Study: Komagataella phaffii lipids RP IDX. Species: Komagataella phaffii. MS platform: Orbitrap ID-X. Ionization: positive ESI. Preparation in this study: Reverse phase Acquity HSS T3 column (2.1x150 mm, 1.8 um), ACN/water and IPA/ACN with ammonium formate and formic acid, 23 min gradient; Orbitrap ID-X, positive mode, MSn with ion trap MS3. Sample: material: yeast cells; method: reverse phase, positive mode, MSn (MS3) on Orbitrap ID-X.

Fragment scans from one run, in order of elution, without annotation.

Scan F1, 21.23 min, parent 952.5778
strong (>30%): 831.562 935.426
medium (5-30%): 341.773 356.865 447.671 499.437 503.494 506.080 529.250 545.545 565.407 593.812 635.421 636.750 644.900 679.773 680.795 727.597 770.725 787.601 794.113 816.675 820.110 847.663 850.260 850.744 855.786 863.047 875.406 884.570 906.956 914.814 917.734 918.254 934.166 934.591

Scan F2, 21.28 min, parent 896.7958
strong (>30%): 147.107 147.115 216.923 226.950 316.964 352.898 420.884 480.221 506.519 552.193 673.407 684.437
medium (5-30%): 98.983 104.976 146.038 147.100 197.220 218.020 260.831 580.182

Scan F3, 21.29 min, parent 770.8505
strong (>30%): 430.896 498.922 566.859 634.916 702.876
medium (5-30%): 362.926
weak (<5%): 226.905 294.827 430.135 431.670 497.236 498.304 499.403 499.756 565.666 567.812 618.250 633.539 634.149 634.462 635.911 702.063 702.492 703.247 703.711 704.249 724.653 725.553 753.497 753.847 762.968

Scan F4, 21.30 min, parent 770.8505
strong (>30%): 226.951
medium (5-30%): 158.964 294.939 362.927 430.914
weak (<5%): 90.977 107.943 133.994 200.218 339.937 357.995 386.860 507.481

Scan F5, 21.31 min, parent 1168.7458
strong (>30%): 760.826 828.782 896.862 964.680 1032.836
medium (5-30%): 556.563 624.825 692.790 862.555 965.246 965.780 998.728 1000.062 1032.392 1066.800 1100.934 1110.755 1151.986
weak (<5%): 498.738 566.664 673.559 761.943 770.920 871.976 896.560 905.152 906.860 993.899 1004.592 1009.781 1022.742 1112.939 1126.182 1134.258 1144.786 1150.412

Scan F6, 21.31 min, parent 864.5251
strong (>30%): 743.521 847.520
medium (5-30%): 329.154 521.319 567.482 639.351 774.213 812.755 829.500 846.850
weak (<5%): 242.843 313.127 327.215 329.738 373.305 399.961 456.845 477.492 486.746 592.549 639.673 653.414 660.209 701.199 728.028 741.485 742.794 743.124 752.575 796.540 803.393 809.451 826.467 828.575 829.833 848.189

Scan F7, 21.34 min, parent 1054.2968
strong (>30%): 239.095 299.062 355.070 356.071 359.028
medium (5-30%): 116.968 138.858 147.095 149.045 167.055 172.163 209.825 221.085 225.043 240.096 241.093 281.050 285.008 300.062 341.017 344.976 360.028 404.744 409.764 415.037 415.390 416.037 429.089 429.420 447.655 511.694 540.394 656.834 660.565 813.381 1034.388

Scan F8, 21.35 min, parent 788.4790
strong (>30%): 771.588
medium (5-30%): 430.986 516.920 584.900 603.558 651.812 652.860 667.342 719.550 719.913 720.788 744.398 771.141
weak (<5%): 269.076 379.792 401.419 413.354 417.677 445.280 514.792 535.187 566.893 583.924 584.476 639.178 652.215 653.584 697.110 711.590 721.515 727.545 728.452 730.710 754.012 757.123 770.519

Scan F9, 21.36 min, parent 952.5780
strong (>30%): 477.099 831.624 917.624 935.543
medium (5-30%): 271.031 311.203 313.115 329.197 431.128 463.149 479.477 499.765 528.576 534.540 565.532 567.062 567.474 612.971 653.723 671.268 680.932 698.583 759.579 816.288 817.160 850.152 854.937 872.641 885.049 891.711 893.500 918.014 926.620 934.549 935.965 936.516

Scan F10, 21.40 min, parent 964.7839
strong (>30%): 556.918 624.816 692.837 760.825 828.809 896.904
medium (5-30%): 352.723 420.706 430.949 441.458 488.802 566.900 692.460 760.439 761.625 827.726 829.176 829.485 843.752 941.620 946.863 947.637
weak (<5%): 325.073 353.075 591.464 635.040 648.667 691.825 693.969 702.834 746.520 829.845 842.118 844.518 930.940 935.344

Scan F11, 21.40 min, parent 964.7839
strong (>30%): 182.085 226.951 230.078 242.841 295.789 352.897 367.919 391.259 420.884
medium (5-30%): 100.914 104.142 121.141

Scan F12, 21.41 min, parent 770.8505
strong (>30%): 430.902 498.919 566.852 634.884 702.866
medium (5-30%): 226.897 362.850 703.576
weak (<5%): 294.918 361.863 430.304 431.430 432.254 497.023 498.319 499.521 499.871 566.326 632.391 633.955 635.887 693.547 701.976 703.952 723.430 747.234 752.562 753.314 753.744

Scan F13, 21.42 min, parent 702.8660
strong (>30%): 226.864
medium (5-30%): 91.006 158.863 159.266 227.344

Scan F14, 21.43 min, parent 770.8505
strong (>30%): 226.951 362.927
medium (5-30%): 294.939 430.915
weak (<5%): 99.138 104.998 124.897 126.019 158.964 170.196 304.758 362.230 538.686 602.253

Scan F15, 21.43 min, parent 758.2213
strong (>30%): 299.061 355.070 359.028 415.036 429.089
medium (5-30%): 127.145 136.112 167.055 184.073 205.181 224.259 226.952 239.094 268.974 281.051 281.078 334.092 411.099 680.733 725.467

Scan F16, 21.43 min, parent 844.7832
strong (>30%): 572.973 708.794 776.843
medium (5-30%): 368.887 424.005 436.857 488.940 504.908 557.043 574.523 640.706 692.982 709.370 710.111 760.861 764.705 765.037 800.538 809.431 826.720 827.478
weak (<5%): 327.022 438.092 464.972 499.095 514.829 572.388 579.587 594.996 690.250 707.161 715.176 758.536 767.661 775.492 809.033

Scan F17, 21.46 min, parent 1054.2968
strong (>30%): 239.095 299.062 355.070 359.028
medium (5-30%): 149.045 167.055 221.084 221.207 225.043 254.012 281.051 285.009 341.017 368.851 415.037 418.995 429.089
weak (<5%): 104.885 186.106

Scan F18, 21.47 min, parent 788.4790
strong (>30%): 771.506
medium (5-30%): 269.188 397.211 431.042 489.127 515.780 516.837 583.861 584.897 634.837 639.271 651.894 652.902 693.016 719.924 720.869 744.601 771.914
weak (<5%): 291.180 302.225 313.237 354.902 372.050 380.028 403.412 447.798 448.922 516.296 534.195 560.602 566.858 595.475 684.710 702.926 711.364 760.611

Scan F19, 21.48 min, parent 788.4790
strong (>30%): 105.070 106.876 133.086 208.855 226.951 432.997 569.917
medium (5-30%): 90.110 97.935

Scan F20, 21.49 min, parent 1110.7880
strong (>30%): 702.883 770.874 838.799 906.832 974.851
medium (5-30%): 498.886 634.818 703.327 838.041 872.805 939.990 940.837 1008.858 1042.707
weak (<5%): 362.771 413.715 431.175 450.328 566.916 567.659 635.151 702.567 769.609 769.997 771.635 835.498 838.445 839.393 873.350 943.449 954.605 966.833 1032.712 1076.203 1077.029 1087.588

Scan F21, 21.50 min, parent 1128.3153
strong (>30%): 225.043 239.095 299.062 355.070 356.070 359.029 360.029 429.089
medium (5-30%): 142.837 149.045 155.831 167.055 195.168 221.084 240.097 245.896 281.051 281.886 285.010 295.103 300.063 372.077 415.037 419.994 430.090 442.144 688.693

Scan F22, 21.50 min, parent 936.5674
strong (>30%): 868.754 919.569
medium (5-30%): 269.231 309.060 360.186 373.379 393.366 397.374 417.341 489.457 505.269 548.542 559.764 664.847 666.533 685.482 703.014 710.517 732.887 743.931 772.236 812.961 815.519 828.801 833.109 833.752 834.814 838.758 867.924 875.709 879.400 890.712 898.744 900.728 920.037 920.344

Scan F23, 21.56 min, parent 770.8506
strong (>30%): 430.933 498.837 566.908 634.887 702.908
medium (5-30%): 362.855 635.721 703.508
weak (<5%): 227.007 294.911 431.696 498.483 499.951 524.854 564.699 565.668 566.439 567.764 579.382 604.045 633.772 634.375 696.022 700.661 702.193 703.944 717.804 725.395 725.747 735.670 740.088 747.265 752.720 753.352 753.704 762.203

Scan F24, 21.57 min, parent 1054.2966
strong (>30%): 239.095 299.062 355.070 359.028
medium (5-30%): 149.045 167.055 221.084 225.043 281.051 285.010 295.104 344.977 377.349 415.036 429.088 568.895 787.186 797.249
weak (<5%): 116.152 164.041

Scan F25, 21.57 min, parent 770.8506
strong (>30%): 226.951 362.926
medium (5-30%): 158.964 294.939 430.914
weak (<5%): 86.079 90.977 97.955 110.995 139.136 171.878 186.122 281.303 334.298 401.442 517.236 525.320 674.079

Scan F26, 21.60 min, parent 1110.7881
strong (>30%): 702.854 770.849 838.795 906.780 974.805
medium (5-30%): 430.727 431.041 498.727 566.835 634.932 771.511 772.531 804.795 838.124 839.100 974.363 1000.691 1009.225 1042.881 1084.234 1093.976
weak (<5%): 363.147 469.166 499.244 518.427 701.906 702.475 775.402 837.718 871.792 907.084 914.799 1002.354 1025.867 1060.898 1088.103

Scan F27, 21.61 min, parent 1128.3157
strong (>30%): 221.084 225.043 239.095 299.062 355.070 356.070 359.029
medium (5-30%): 125.844 142.912 149.045 167.055 240.095 281.051 281.138 285.009 300.062 341.018 360.029 415.037 416.036 429.090 430.090 572.886 636.000 650.630 860.315 867.611
weak (<5%): 112.079 119.929

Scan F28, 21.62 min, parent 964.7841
strong (>30%): 624.836 692.768 760.894 828.778 896.689
medium (5-30%): 420.835 446.847 556.899 621.764 625.416 692.336 693.850 702.966 783.161 828.255 903.180 916.040 925.142 947.644 948.421
weak (<5%): 352.941 498.805 509.139 649.307 676.924 691.351 693.218 794.740 815.437 873.911 897.254 904.487 926.370 933.691 941.319 946.993

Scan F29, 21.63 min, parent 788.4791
strong (>30%): 771.509
medium (5-30%): 269.244 447.768 498.734 516.804 566.827 584.890 651.768 652.833 719.768 720.973 727.433 728.596 743.419 753.758 758.349 770.425 772.306
weak (<5%): 265.213 293.286 295.152 353.310 378.776 449.176 499.587 566.509 623.410 654.242 669.465 683.530 721.679 736.940 742.877 744.808 770.818 779.474

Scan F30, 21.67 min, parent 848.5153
strong (>30%): 831.544
medium (5-30%): 373.216 699.367 727.541 796.063 830.952 832.216
weak (<5%): 327.308 329.171 353.043 367.326 397.379 441.405 443.371 463.477 489.319 498.808 549.306 567.198 576.772 591.411 593.338 637.708 642.233 655.608 681.476 683.188 711.427 712.713 753.591 781.547 787.535 791.825 802.933 822.063 825.853
